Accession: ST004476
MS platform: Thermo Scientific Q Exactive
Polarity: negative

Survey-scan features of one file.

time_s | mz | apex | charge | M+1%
436 | 765.338 | 3.0e5 | - | -
436 | 411.317 | 3.0e5 | - | -
436 | 978.681 | 2.9e5 | 1 | 37
436 | 386.480 | 2.9e5 | - | -
436 | 498.657 | 2.3e5 | - | -
436 | 834.011 | 2.3e5 | - | -
436 | 838.338 | 2.0e5 | - | -
436 | 357.481 | 1.9e5 | - | -
436 | 231.953 | 1.9e5 | - | -
436 | 837.672 | 1.9e5 | - | -
436 | 918.009 | 1.8e5 | - | -
436 | 180.947 | 1.8e5 | - | -
436 | 839.503 | 1.6e5 | - | -
436 | 570.327 | 1.3e5 | - | -
436 | 929.007 | 1.2e5 | - | -
436 | 757.503 | 1.2e5 | - | -
436 | 443.990 | 5.1e5 | - | -
436 | 542.494 | 4.4e5 | - | -
436 | 595.497 | 3.9e5 | - | -
436 | 660.663 | 3.9e5 | - | -
436 | 307.974 | 3.7e5 | - | -
436 | 549.996 | 2.3e5 | - | -
436 | 819.006 | 2.3e5 | - | -
436 | 639.001 | 2.1e5 | - | -
436 | 440.482 | 2.1e5 | - | -
436 | 729.003 | 1.8e5 | - | -
436 | 462.489 | 1.5e5 | - | -
436 | 494.483 | 1.5e5 | - | -
436 | 600.490 | 1.3e5 | - | -
436 | 94.990 | 1.3e5 | - | -
436 | 876.003 | 1.2e5 | - | -
436 | 840.333 | 1.2e5 | - | -
436 | 358.480 | 1.2e5 | - | -
436 | 802.005 | 5.0e5 | - | -
436 | 766.004 | 4.1e5 | - | -
436 | 766.669 | 3.7e5 | - | -
436 | 249.977 | 2.2e5 | - | -
436 | 129.940 | 2.1e5 | - | -
436 | 182.005 | 2.0e5 | - | -
436 | 925.677 | 1.4e5 | - | -
436 | 500.655 | 1.2e5 | - | -
436 | 677.997 | 1.2e5 | - | -
437 | 146.967 | 7.7e5 | - | -
437 | 143.970 | 2.1e5 | - | -
437 | 442.658 | 1.6e5 | - | -
437 | 785.334 | 1.3e5 | - | -
437 | 87.999 | 1.3e5 | - | -
437 | 428.319 | 7.0e5 | - | -
437 | 519.320 | 2.2e5 | - | -
437 | 733.995 | 1.3e5 | - | -
437 | 835.509 | 1.3e5 | - | -
438 | 801.339 | 4.6e5 | - | -
438 | 429.651 | 3.9e5 | - | -
438 | 747.003 | 1.6e5 | - | -
438 | 216.981 | 3.4e5 | - | -
438 | 333.477 | 3.1e5 | - | -
438 | 70.927 | 2.4e5 | - | -
438 | 72.923 | 1.9e5 | - | -
438 | 764.006 | 1.8e5 | - | -
438 | 932.258 | 1.8e5 | - | -
438 | 140.922 | 1.6e5 | - | -
438 | 142.918 | 1.5e5 | - | -
438 | 930.261 | 1.2e5 | - | -
439 | 839.337 | 4.9e5 | - | -
439 | 413.980 | 3.9e5 | - | -
439 | 800.673 | 3.7e5 | - | -
439 | 624.994 | 2.9e5 | - | -
439 | 834.676 | 2.2e5 | - | -
439 | 917.509 | 2.0e5 | - | -
439 | 945.343 | 1.9e5 | - | -
439 | 201.967 | 1.7e5 | - | -
439 | 566.999 | 1.6e5 | - | -
439 | 495.662 | 1.6e5 | - | -
439 | 112.914 | 1.2e5 | - | -
439 | 550.662 | 3.8e5 | - | -
439 | 587.329 | 2.6e5 | - | -
439 | 768.666 | 2.5e5 | - | -
439 | 675.001 | 2.1e5 | 1 | 69
439 | 918.508 | 2.0e5 | 1 | 62
439 | 842.000 | 1.8e5 | - | -
439 | 166.018 | 1.8e5 | - | -
439 | 695.665 | 1.8e5 | - | -
439 | 694.334 | 1.8e5 | - | -
439 | 731.500 | 1.7e5 | - | -
439 | 254.970 | 1.6e5 | - | -
439 | 870.676 | 1.4e5 | - | -
439 | 590.656 | 1.3e5 | - | -
439 | 427.654 | 9.1e5 | - | -
439 | 466.983 | 8.5e5 | 1 | 17
439 | 570.993 | 3.8e5 | - | -
439 | 731.999 | 3.6e5 | 1 | 39
439 | 873.340 | 2.7e5 | - | -
439 | 819.671 | 2.2e5 | - | -
439 | 607.659 | 2.0e5 | - | -
439 | 927.008 | 1.5e5 | - | -
439 | 803.002 | 1.5e5 | - | -
439 | 696.995 | 1.4e5 | - | -
439 | 534.326 | 1.3e5 | - | -
440 | 500.987 | 6.6e5 | - | -
440 | 659.332 | 4.3e5 | - | -
440 | 692.670 | 4.1e5 | - | -
440 | 567.997 | 2.3e5 | - | -
440 | 927.676 | 1.7e5 | - | -
440 | 942.513 | 1.5e5 | - | -
440 | 317.162 | 4.1e5 | - | -
440 | 729.336 | 2.0e5 | - | -
440 | 70.927 | 1.8e5 | - | -
440 | 821.669 | 1.5e5 | - | -
440 | 890.011 | 1.4e5 | - | -
441 | 946.507 | 1.2e5 | - | -
441 | 152.002 | 1.4e5 | - | -
441 | 144.066 | 1.3e5 | - | -
442 | 137.001 | 1.4e5 | - | -
443 | 124.991 | 7.4e5 | - | -
444 | 200.931 | 1.7e5 | - | -
444 | 198.934 | 1.5e5 | - | -
445 | 99.009 | 1.9e5 | - | -
445 | 167.989 | 1.3e5 | - | -
445 | 110.899 | 1.3e5 | - | -
445 | 96.922 | 4.1e5 | - | -
446 | 108.902 | 2.2e5 | - | -
446 | 128.892 | 7.3e5 | 1 | 13
446 | 132.886 | 3.2e5 | 1 | 10
446 | 210.931 | 1.6e5 | - | -
446 | 240.099 | 1.6e5 | - | -
446 | 208.934 | 4.2e5 | - | -
446 | 256.039 | 3.9e5 | - | -
446 | 162.842 | 2.6e5 | - | -
446 | 198.954 | 1.7e5 | - | -
446 | 220.971 | 1.7e5 | - | -
447 | 159.905 | 4.4e5 | - | -
447 | 140.986 | 3.6e5 | - | -
447 | 118.969 | 3.0e5 | - | -
447 | 327.993 | 1.5e5 | - | -
447 | 168.066 | 8.5e5 | - | -
447 | 319.140 | 3.0e5 | - | -
447 | 80.965 | 2.4e5 | - | -
447 | 164.839 | 2.3e5 | - | -
448 | 176.981 | 2.4e5 | - | -
448 | 272.034 | 2.1e5 | - | -
448 | 261.055 | 2.0e5 | - | -
448 | 150.056 | 1.9e5 | - | -
448 | 149.045 | 1.9e5 | - | -
448 | 204.043 | 1.7e5 | - | -
448 | 330.919 | 1.4e5 | 1 | 33
448 | 303.083 | 5.1e5 | - | -
448 | 191.019 | 2.9e5 | - | -
448 | 110.025 | 1.6e5 | - | -
448 | 273.066 | 6.2e5 | 1 | 11
448 | 96.962 | 1.6e5 | - | -
448 | 250.981 | 1.2e5 | - | -
448 | 276.977 | 1.2e5 | - | -
449 | 116.972 | 8.5e5 | - | -
449 | 94.965 | 5.5e5 | - | -
449 | 98.025 | 4.1e5 | - | -
449 | 189.034 | 3.1e5 | - | -
449 | 85.029 | 2.8e5 | - | -
449 | 110.976 | 1.8e5 | - | -
449 | 166.051 | 1.5e5 | - | -
449 | 194.046 | 1.5e5 | - | -
449 | 367.045 | 1.3e5 | - | -
449 | 87.009 | 6.9e5 | - | -
449 | 309.043 | 5.1e5 | 1 | 12
449 | 99.009 | 3.3e5 | - | -
449 | 111.020 | 3.3e5 | - | -
449 | 113.024 | 3.2e5 | - | -
449 | 152.035 | 1.5e5 | - | -
449 | 122.025 | 1.4e5 | - | -
449 | 268.801 | 1.3e5 | - | -
449 | 102.018 | 1.3e5 | - | -
449 | 230.025 | 1.2e5 | - | -
449 | 177.040 | 5.5e5 | - | -
449 | 258.055 | 4.9e5 | 1 | 12
449 | 224.067 | 3.0e5 | - | -
449 | 131.035 | 2.9e5 | - | -
449 | 173.009 | 2.6e5 | - | -
449 | 186.924 | 2.6e5 | - | -
449 | 155.865 | 2.5e5 | - | -
449 | 257.819 | 1.6e5 | - | -
449 | 255.822 | 1.5e5 | - | -
449 | 228.028 | 3.5e5 | - | -
449 | 228.009 | 3.0e5 | - | -
449 | 192.030 | 1.7e5 | - | -
450 | 294.032 | 2.9e5 | - | -
450 | 146.025 | 1.4e5 | - | -
450 | 226.012 | 8.0e5 | - | -
450 | 240.036 | 7.6e5 | - | -
450 | 135.895 | 3.8e5 | - | -
450 | 237.061 | 3.5e5 | - | -
450 | 121.031 | 1.9e5 | - | -
450 | 132.900 | 1.8e5 | - | -
450 | 148.040 | 1.6e5 | - | -
450 | 366.141 | 1.4e5 | - | -
450 | 145.016 | 1.3e5 | - | -
450 | 210.983 | 3.6e5 | - | -
450 | 150.886 | 1.6e5 | - | -
450 | 112.988 | 1.4e5 | - | -
451 | 101.024 | 9.2e5 | - | -
451 | 153.868 | 4.1e5 | - | -
451 | 201.802 | 3.6e5 | - | -
